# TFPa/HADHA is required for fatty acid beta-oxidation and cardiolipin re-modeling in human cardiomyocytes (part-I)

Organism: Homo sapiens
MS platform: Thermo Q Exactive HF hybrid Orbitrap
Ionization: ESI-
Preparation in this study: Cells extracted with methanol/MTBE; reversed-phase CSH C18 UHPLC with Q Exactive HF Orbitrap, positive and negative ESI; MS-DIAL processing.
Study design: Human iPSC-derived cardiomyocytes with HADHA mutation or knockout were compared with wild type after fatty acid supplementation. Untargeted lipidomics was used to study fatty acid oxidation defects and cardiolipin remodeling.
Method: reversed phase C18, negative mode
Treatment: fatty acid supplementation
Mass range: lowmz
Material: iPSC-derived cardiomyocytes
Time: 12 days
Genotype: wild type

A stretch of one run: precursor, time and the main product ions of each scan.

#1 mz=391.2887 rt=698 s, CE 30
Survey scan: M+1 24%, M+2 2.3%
'74.0481' '109'
'123.1599' '94'
'124.0679' '108'
'149.9909' '99'
'216.2472' '409'
'296.0544' '109'
'331.2662' '999'
'344.6847' '112'

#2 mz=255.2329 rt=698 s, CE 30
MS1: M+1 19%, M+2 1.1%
'213.0816' '14'
'255.2330' '999'

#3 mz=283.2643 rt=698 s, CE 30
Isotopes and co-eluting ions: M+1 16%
'283.1658' '5'
'283.2643' '999'
'283.3237' '6'
'283.3391' '12'

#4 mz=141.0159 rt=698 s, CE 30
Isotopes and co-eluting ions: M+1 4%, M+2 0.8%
'80.5659' '999'
'85.7515' '976'

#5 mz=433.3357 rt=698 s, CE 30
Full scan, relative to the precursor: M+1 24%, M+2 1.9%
'214.3945' '999'
'331.2691' '737'
'343.4687' '160'
'373.3153' '245'
'406.3227' '161'

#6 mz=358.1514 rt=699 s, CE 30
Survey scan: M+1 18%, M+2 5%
'166.0319' '254'
'184.0429' '999'
'298.1302' '610'

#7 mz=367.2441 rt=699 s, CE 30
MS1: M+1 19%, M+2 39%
'220.6612' '999'
'240.3745' '482'
'290.7090' '553'

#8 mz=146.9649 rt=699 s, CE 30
'70.0359' '923'
'124.3047' '999'

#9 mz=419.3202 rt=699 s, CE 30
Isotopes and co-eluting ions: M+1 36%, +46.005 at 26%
'74.0791' '225'
'216.8104' '999'
'255.2300' '361'
'283.2641' '337'
'331.2679' '223'

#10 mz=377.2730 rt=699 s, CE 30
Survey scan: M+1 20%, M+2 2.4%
'135.5268' '96'
'213.3539' '999'

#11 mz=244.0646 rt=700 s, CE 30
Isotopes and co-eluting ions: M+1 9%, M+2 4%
'100.9323' '364'
'115.9195' '999'
'116.9274' '41'
'158.9747' '421'
'166.0323' '62'
'184.0428' '584'
'185.9100' '43'
'216.9519' '42'
'217.9003' '113'

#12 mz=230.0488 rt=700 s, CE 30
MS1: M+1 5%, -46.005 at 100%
'79.0490' '388'
'83.1992' '426'
'102.3450' '415'
'158.3177' '556'
'184.0435' '999'
'220.4556' '467'
'220.6549' '648'

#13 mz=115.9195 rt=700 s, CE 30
'89.0132' '116'
'99.9245' '212'
'115.9195' '999'

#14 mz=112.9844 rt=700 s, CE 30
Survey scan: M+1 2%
'79.0421' '831'
'84.2495' '829'
'94.6751' '999'
'97.3906' '882'

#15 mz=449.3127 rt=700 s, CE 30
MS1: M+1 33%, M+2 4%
'87.0075' '959'
'106.0702' '999'
'113.6605' '959'
'136.7758' '864'

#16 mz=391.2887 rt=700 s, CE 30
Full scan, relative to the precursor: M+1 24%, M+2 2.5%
'73.1674' '144'
'92.0009' '108'
'107.7716' '113'
'110.7595' '127'
'119.7144' '118'
'220.6202' '155'
'246.9572' '131'
'252.6287' '123'
'331.2675' '999'

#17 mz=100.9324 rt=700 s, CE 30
'99.9246' '501'
'100.9324' '999'

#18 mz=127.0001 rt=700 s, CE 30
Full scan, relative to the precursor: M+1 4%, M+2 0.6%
'76.2297' '809'
'76.5085' '999'
'77.3357' '904'
'88.5837' '963'

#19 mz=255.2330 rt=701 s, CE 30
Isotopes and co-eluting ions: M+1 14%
'255.1682' '10'
'255.2329' '999'
'255.3158' '7'

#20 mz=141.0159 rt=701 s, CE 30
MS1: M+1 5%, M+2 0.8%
'72.4579' '999'
'76.1318' '996'

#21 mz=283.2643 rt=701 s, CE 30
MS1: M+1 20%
'213.0890' '9'
'283.2643' '999'

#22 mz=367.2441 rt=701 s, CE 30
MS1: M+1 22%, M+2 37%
'109.1851' '110'
'119.3539' '105'
'141.8888' '124'
'213.5805' '283'
'213.6051' '999'
'303.9671' '114'

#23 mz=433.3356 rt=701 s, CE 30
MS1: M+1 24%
'283.2643' '904'
'331.2686' '999'
'373.3165' '680'
'417.2413' '548'

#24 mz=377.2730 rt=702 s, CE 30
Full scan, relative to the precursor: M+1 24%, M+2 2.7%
'83.6960' '214'
'124.6441' '245'
'189.0773' '195'
'217.6589' '999'
'235.3598' '211'
'235.3931' '234'

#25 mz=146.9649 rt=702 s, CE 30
'81.1481' '999'
'101.0545' '880'

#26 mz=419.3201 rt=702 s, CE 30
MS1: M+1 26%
'160.1718' '999'
'292.7539' '860'
'352.6782' '954'
'400.7856' '956'

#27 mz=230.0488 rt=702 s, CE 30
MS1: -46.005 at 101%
'149.5029' '214'
'184.0429' '856'
'212.9857' '195'
'217.3783' '999'

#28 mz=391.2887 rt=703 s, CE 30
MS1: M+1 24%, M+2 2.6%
'90.9287' '119'
'262.7769' '120'
'331.2696' '999'

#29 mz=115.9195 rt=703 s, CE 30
'89.0131' '56'
'99.9247' '270'
'115.9196' '999'

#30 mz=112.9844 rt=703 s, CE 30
'111.6210' '999'
'111.6652' '967'

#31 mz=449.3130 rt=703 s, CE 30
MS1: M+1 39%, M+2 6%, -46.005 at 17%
'84.8858' '999'
'92.0588' '819'
'128.0082' '779'
'162.0856' '951'
'368.3144' '971'

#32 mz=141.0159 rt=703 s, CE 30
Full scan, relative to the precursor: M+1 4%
'79.1811' '927'
'85.7190' '874'
'87.3308' '999'
'132.5285' '859'
'135.8001' '907'

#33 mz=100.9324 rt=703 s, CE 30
'99.9246' '472'
'99.9449' '5'
'100.9324' '999'

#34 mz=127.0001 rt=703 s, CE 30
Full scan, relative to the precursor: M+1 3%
'82.9908' '999'
'86.4488' '898'
'100.7357' '900'
'110.7273' '964'
'111.1124' '959'

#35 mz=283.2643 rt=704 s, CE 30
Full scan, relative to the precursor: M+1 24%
'283.1905' '11'
'283.2031' '6'
'283.2643' '999'
'283.3394' '6'

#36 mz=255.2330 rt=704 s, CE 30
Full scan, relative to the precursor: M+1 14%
'255.1680' '10'
'255.2330' '999'

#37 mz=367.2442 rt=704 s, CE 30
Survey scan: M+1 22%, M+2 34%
'74.4619' '544'
'87.3885' '535'
'112.2018' '479'
'137.4722' '533'
'185.6190' '652'
'202.9879' '676'
'216.5329' '622'
'217.0026' '702'
'220.6671' '999'

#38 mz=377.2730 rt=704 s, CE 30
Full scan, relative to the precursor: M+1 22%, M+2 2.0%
'113.5619' '167'
'213.1561' '827'
'213.1806' '999'
'235.6040' '189'
'356.4771' '178'

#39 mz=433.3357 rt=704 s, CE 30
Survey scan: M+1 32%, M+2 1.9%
'97.9164' '883'
'109.9205' '926'
'143.0690' '831'
'179.1970' '827'
'278.1550' '822'
'283.2638' '990'
'331.2665' '999'

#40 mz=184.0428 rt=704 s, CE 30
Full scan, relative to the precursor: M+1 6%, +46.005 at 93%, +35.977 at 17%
'76.9687' '40'
'94.9794' '27'
'113.9252' '6'
'166.0321' '141'
'182.0270' '23'
'184.0429' '999'

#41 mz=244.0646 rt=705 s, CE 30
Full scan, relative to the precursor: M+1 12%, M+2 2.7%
'100.9324' '428'
'115.9195' '999'
'158.9746' '397'
'166.0323' '47'
'184.0428' '506'
'217.9003' '113'

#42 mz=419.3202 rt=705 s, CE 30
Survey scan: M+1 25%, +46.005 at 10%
'113.0594' '773'
'115.9197' '908'
'141.1100' '889'
'152.9453' '800'
'158.9731' '837'
'171.0939' '893'
'255.2322' '999'
'262.7062' '822'
'316.0380' '793'
'359.2992' '795'
'378.2577' '836'

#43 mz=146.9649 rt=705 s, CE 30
'77.2581' '999'
'81.6355' '988'
'112.1429' '956'
'114.4653' '871'
'142.7637' '919'

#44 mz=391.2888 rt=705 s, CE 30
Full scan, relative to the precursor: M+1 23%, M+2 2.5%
'70.0647' '109'
'140.4710' '113'
'188.4013' '127'
'213.3656' '999'
'331.2683' '972'

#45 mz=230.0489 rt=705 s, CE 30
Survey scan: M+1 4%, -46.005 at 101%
'72.0870' '212'
'112.9560' '200'
'114.9797' '222'
'184.0432' '999'
'220.2536' '563'

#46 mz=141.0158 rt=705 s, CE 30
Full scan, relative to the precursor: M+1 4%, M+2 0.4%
'74.0725' '731'
'81.0424' '885'
'88.0787' '996'
'115.9480' '984'
'122.9769' '999'
'129.1558' '982'
'130.1226' '955'

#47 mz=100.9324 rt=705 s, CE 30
'99.9246' '494'
'100.9324' '999'
'100.9528' '9'

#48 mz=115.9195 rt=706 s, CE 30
'89.0135' '68'
'99.9247' '222'
'115.9196' '999'

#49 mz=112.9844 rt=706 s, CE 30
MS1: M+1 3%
'72.8775' '751'
'96.0377' '691'
'101.8916' '999'
'105.1431' '746'
'108.0298' '934'

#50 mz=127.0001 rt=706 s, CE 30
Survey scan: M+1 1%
'72.9103' '999'

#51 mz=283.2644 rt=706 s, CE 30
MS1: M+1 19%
'213.0692' '8'
'283.2644' '999'

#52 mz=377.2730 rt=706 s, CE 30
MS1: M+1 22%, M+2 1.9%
'127.0618' '207'
'183.9037' '199'
'216.2539' '999'
'331.2705' '229'

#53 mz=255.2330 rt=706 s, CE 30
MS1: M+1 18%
'255.1526' '7'
'255.1681' '6'
'255.2330' '999'
'255.2963' '9'

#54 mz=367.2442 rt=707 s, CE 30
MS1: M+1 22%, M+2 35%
'108.9491' '126'
'203.7568' '125'
'213.1527' '407'
'213.1774' '999'

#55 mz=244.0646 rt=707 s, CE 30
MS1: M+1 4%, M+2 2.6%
'100.9324' '476'
'115.9196' '999'
'158.9747' '388'
'166.0325' '72'
'184.0429' '547'
'217.9006' '113'

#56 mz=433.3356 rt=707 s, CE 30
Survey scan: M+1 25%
'102.9147' '436'
'111.9922' '504'
'146.1472' '532'
'264.2548' '450'
'283.2649' '917'
'331.2687' '999'
'351.2517' '557'

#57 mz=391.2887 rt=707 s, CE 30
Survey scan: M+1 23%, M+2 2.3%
'213.3474' '350'
'213.3719' '390'
'217.3925' '74'
'248.5005' '86'
'331.2678' '999'
'338.7391' '87'

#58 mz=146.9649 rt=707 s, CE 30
'96.7872' '928'
'98.6214' '999'

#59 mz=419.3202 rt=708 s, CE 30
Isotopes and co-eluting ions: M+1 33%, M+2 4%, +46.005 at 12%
'121.8671' '792'
'161.9897' '840'
'243.2964' '999'
'255.2332' '913'

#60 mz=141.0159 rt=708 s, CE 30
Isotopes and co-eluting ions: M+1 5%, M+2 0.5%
'70.1722' '882'
'93.2162' '999'
'123.6134' '952'
